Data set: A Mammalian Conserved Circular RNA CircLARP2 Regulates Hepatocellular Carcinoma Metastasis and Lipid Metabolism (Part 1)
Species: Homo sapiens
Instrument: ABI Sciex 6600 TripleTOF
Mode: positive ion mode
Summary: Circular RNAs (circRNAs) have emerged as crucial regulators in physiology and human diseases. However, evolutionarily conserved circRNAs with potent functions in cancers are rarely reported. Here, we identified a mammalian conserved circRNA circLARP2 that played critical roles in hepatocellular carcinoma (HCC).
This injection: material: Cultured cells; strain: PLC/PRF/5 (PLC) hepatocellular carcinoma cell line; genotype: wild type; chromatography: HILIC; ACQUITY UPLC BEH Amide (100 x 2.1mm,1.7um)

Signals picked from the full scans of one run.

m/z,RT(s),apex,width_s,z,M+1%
146.981,514,5.5e3,10,-,-
176.119,514,3.8e3,6,-,-
170.058,514,2.6e3,2,-,-
232.170,514,7.8e3,4,-,-
298.185,514,7.4e3,9,1,19
369.252,514,6.4e3,5,-,-
774.389,514,4.3e3,3,-,-
337.899,514,2.4e3,2,-,-
124.086,515,9.0e3,10,-,-
298.097,515,5.5e3,4,1,26
353.125,515,4.9e3,4,-,-
405.008,515,4.0e3,8,-,-
1023.446,515,3.9e3,2,-,-
157.062,515,3.4e3,2,-,-
1169.631,515,2.8e3,3,-,-
297.116,515,2.7e3,1,-,-
870.302,515,2.4e3,4,-,-
116.071,515,2.3e3,3,-,-
390.125,515,2.2e3,9,-,-
744.588,515,1.7e4,3,-,-
170.091,515,1.4e4,4,1,11
744.771,515,7.2e3,2,-,-
768.276,515,4.9e3,4,2,65
744.678,515,4.6e3,3,-,-
909.940,515,4.3e3,3,-,-
355.150,515,3.7e3,5,-,-
80.971,515,2.7e3,3,-,-
1023.315,515,2.4e3,3,-,-
223.073,516,1.3e4,14,1,9
1023.680,516,1.1e4,2,-,-
296.113,516,8.6e3,13,-,-
819.044,516,8.5e3,2,-,-
1023.434,516,7.2e3,3,-,-
910.160,516,6.7e3,2,-,-
1023.559,516,6.0e3,2,-,-
818.846,516,5.2e3,3,-,-
819.153,516,4.8e3,3,-,-
910.049,516,3.9e3,2,-,-
246.183,516,3.6e3,5,-,-
1023.925,516,2.6e3,2,-,-
